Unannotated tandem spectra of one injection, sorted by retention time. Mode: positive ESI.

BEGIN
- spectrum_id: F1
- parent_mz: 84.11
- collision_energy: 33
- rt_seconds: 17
   Ion m/z         RA
     83.07         60
     83.91       1000
END

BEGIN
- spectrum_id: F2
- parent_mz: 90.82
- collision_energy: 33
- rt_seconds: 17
   Ion m/z         RA
     61.88         46
     72.95        137
     90.89       1000
END

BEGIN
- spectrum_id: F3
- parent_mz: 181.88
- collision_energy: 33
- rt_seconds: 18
   Ion m/z         RA
    133.05        475
    134.02       1000
    135.06        368
    136.07         44
    162.01         30
    163.19         73
    164.00        148
    165.07         25
END

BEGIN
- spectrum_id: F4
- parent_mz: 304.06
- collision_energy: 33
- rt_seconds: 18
   Ion m/z         RA
    199.13        178
    285.38         27
    286.79       1000
END

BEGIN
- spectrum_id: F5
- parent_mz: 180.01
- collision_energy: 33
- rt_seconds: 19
   Ion m/z         RA
    122.93         56
    131.83        131
    132.93        726
    133.98        673
    134.94        198
    147.05         70
    150.81         96
    152.03         24
    160.92        216
    161.92        280
    162.96       1000
    180.25         28
END

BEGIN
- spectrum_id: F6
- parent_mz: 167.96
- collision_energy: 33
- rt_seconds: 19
   Ion m/z         RA
     83.93         36
     84.94         22
    121.01        270
    122.02        139
    122.99         62
    131.07         34
    131.87         43
    134.77         66
    139.03        109
    140.00        169
    140.92         21
    148.95        322
    149.88       1000
    151.03        520
    167.82         54
END

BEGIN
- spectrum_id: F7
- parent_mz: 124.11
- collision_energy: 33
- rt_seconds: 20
   Ion m/z         RA
     56.89         20
     67.77         78
     94.95         31
    105.92         36
    106.94       1000
    123.91        544
END

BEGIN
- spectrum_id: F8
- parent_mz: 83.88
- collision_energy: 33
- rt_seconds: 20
   Ion m/z         RA
     83.40        240
     84.03       1000
END

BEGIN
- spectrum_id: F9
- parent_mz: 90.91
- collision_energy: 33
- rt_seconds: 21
   Ion m/z         RA
     61.93         42
     72.95         79
     90.85       1000
END

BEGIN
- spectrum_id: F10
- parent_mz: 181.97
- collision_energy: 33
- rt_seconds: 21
   Ion m/z         RA
    132.93        471
    133.91       1000
    135.02        397
    135.99         57
    161.87         31
    163.01         51
    163.91        239
    164.96         33
END

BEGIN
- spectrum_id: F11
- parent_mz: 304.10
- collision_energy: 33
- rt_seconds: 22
   Ion m/z         RA
    199.03        203
    285.32         26
    286.37        272
    287.00       1000
END

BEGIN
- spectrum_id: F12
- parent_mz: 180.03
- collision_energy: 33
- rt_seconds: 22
   Ion m/z         RA
    123.01         51
    132.13        109
    133.03        612
    134.04        632
    135.10        211
    146.91         56
    150.94         75
    151.98         37
    161.02        135
    162.07        192
    163.09       1000
    179.94         39
END

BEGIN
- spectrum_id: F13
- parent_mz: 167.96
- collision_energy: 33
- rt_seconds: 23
   Ion m/z         RA
     83.86         55
     84.96         41
    107.02         27
    110.78         28
    121.01        281
    122.03        146
    122.98         86
    125.01         34
    131.99         43
    135.04         53
    135.97         27
    139.01        111
    140.09        210
    148.93        316
    149.86       1000
    151.02        591
    167.99         39
END

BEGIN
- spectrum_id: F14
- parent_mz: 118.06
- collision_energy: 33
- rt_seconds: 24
   Ion m/z         RA
     71.94         35
     73.93          9
     74.89         21
     84.84         15
     98.79         18
     99.98         54
    100.95         32
    117.93       1000
END

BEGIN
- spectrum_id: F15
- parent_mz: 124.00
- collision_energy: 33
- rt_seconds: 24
   Ion m/z         RA
     56.96         27
     67.82         94
     94.85         31
    106.18        101
    106.89       1000
    123.93        706
END

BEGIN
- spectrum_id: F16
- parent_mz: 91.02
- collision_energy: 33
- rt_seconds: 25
   Ion m/z         RA
     61.92         34
     72.97         95
     90.90       1000
END

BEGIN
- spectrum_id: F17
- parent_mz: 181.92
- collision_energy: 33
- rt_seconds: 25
   Ion m/z         RA
    132.88        493
    133.97       1000
    134.99        406
    135.87         57
    160.84         20
    161.92         33
    162.89         56
    163.82        208
    165.00         33
END

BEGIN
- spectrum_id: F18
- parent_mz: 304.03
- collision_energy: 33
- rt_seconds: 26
   Ion m/z         RA
    199.14        173
    285.29         29
    286.88       1000
END

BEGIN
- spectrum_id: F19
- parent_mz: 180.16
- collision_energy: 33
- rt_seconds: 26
   Ion m/z         RA
    131.90         65
    132.94        721
    134.00       1000
    134.95        234
    147.09         24
    150.99         41
    152.09         25
    160.89         99
    162.09        218
    162.97        645
    180.18         35
END

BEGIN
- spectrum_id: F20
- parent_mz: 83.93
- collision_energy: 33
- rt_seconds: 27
   Ion m/z         RA
     82.91         53
     83.86       1000
END

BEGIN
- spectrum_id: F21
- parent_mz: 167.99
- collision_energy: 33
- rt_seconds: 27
   Ion m/z         RA
     84.03         27
     84.99         41
    106.91         21
    108.96         26
    121.02        330
    122.01        203
    122.91        103
    131.04         39
    131.88         34
    134.89         48
    139.07        127
    140.13        263
    149.12        473
    150.00       1000
    151.04        648
    168.05         38
END

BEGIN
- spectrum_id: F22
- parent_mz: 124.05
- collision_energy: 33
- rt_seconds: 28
   Ion m/z         RA
     56.89         22
     67.85         86
     95.00         24
    105.88         38
    106.92       1000
    123.97        613
END

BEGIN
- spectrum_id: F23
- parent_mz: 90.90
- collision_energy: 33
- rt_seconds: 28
   Ion m/z         RA
     62.03         26
     72.94        116
     90.99       1000
END

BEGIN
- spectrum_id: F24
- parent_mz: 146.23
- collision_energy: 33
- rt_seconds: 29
   Ion m/z         RA
     57.91         32
     71.85        423
     74.86        232
    112.01        132
    127.00         40
    128.99       1000
    146.12         55
END

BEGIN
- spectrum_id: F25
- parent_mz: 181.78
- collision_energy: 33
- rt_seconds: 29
   Ion m/z         RA
    132.93        497
    133.97       1000
    135.01        417
    135.99         46
    161.91         39
    163.04         50
    163.91        126
END

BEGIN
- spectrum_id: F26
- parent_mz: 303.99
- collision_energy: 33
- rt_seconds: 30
   Ion m/z         RA
    110.99         21
    199.03        197
    286.07         73
    286.85       1000
END

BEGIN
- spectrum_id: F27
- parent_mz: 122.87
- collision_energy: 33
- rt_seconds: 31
   Ion m/z         RA
    104.80       1000
    122.88        238
END

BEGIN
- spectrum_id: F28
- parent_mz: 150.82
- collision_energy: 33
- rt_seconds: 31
   Ion m/z         RA
    123.03         37
    132.20         69
    132.82       1000
    150.91         89
END

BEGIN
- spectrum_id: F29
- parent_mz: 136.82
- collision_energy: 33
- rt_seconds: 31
   Ion m/z         RA
     80.92         42
     88.75         41
     89.86         57
     92.85        377
     95.03         57
     99.97         35
    101.09         24
    103.08         27
    104.01         48
    107.97         48
    108.99        206
    115.92         20
    116.96         32
    117.77        593
    118.89        502
    137.00       1000
END

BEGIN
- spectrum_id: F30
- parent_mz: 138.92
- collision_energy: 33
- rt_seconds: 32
   Ion m/z         RA
     68.84         98
     82.91         90
     92.89        396
     93.99         59
     94.93        118
     95.95         64
     97.04         26
     98.93         23
     99.85         37
    108.73         46
    109.92         73
    110.89        179
    120.01        238
    120.89       1000
    122.19         22
    123.97         20
    126.81         69
    128.09         24
    129.40        443
    130.06         51
    139.02        533
END

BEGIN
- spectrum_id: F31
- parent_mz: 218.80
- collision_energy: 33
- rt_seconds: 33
   Ion m/z         RA
    200.98       1000
    218.84        487
END

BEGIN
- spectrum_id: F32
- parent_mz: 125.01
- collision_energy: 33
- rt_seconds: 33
   Ion m/z         RA
     80.99         44
     81.90         24
     84.77        146
     96.87         84
    106.09        120
    106.88       1000
    108.05         57
    109.01         44
    124.93        891
END

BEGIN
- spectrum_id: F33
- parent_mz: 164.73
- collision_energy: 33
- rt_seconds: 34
   Ion m/z         RA
    105.99         58
    106.84        100
    117.99         44
    118.90         52
    120.99         29
    123.12         29
    130.84        124
    131.79        251
    132.92        404
    133.84         37
    135.96         31
    136.98         35
    145.99        180
    146.91       1000
    149.96         37
    164.80        163
END

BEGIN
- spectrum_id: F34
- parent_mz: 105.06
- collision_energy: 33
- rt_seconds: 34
   Ion m/z         RA
     86.75       1000
    104.86        333
END

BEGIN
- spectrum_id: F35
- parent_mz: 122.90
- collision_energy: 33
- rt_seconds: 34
   Ion m/z         RA
    104.73       1000
    122.96         59
END

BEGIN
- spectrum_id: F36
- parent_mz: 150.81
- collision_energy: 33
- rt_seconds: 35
   Ion m/z         RA
    132.80       1000
    150.83         80
END

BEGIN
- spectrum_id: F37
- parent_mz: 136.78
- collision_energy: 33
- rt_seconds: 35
   Ion m/z         RA
     81.02         83
     88.85         46
     89.88         55
     90.88         68
     93.00        313
     94.94         47
     99.89         31
    100.98         31
    103.95         49
    107.78         89
    108.92        171
    115.86         37
    116.74         55
    117.90        700
    118.87       1000
    131.33         45
    136.99        910
END

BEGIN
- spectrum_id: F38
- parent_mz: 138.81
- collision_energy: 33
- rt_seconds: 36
   Ion m/z         RA
     68.94         31
     82.91         23
     92.80         58
     94.86         60
     97.05         21
     98.88         20
    110.05         30
    110.94         41
    119.02         45
    119.88        538
    120.88       1000
    129.47        155
    130.14         36
    139.06        233
END

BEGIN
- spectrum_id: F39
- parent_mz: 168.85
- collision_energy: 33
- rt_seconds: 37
   Ion m/z         RA
    122.70       1000
END

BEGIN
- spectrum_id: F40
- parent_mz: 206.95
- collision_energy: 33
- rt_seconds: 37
   Ion m/z         RA
    122.82       1000
END

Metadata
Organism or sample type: Nicotiana tabacum
Sample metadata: material: leaf; strain: White Burley; method: LC-MS positive ion mode, Thermo LTQ
Dataset: M-CMV infected Nicotiana tabacum
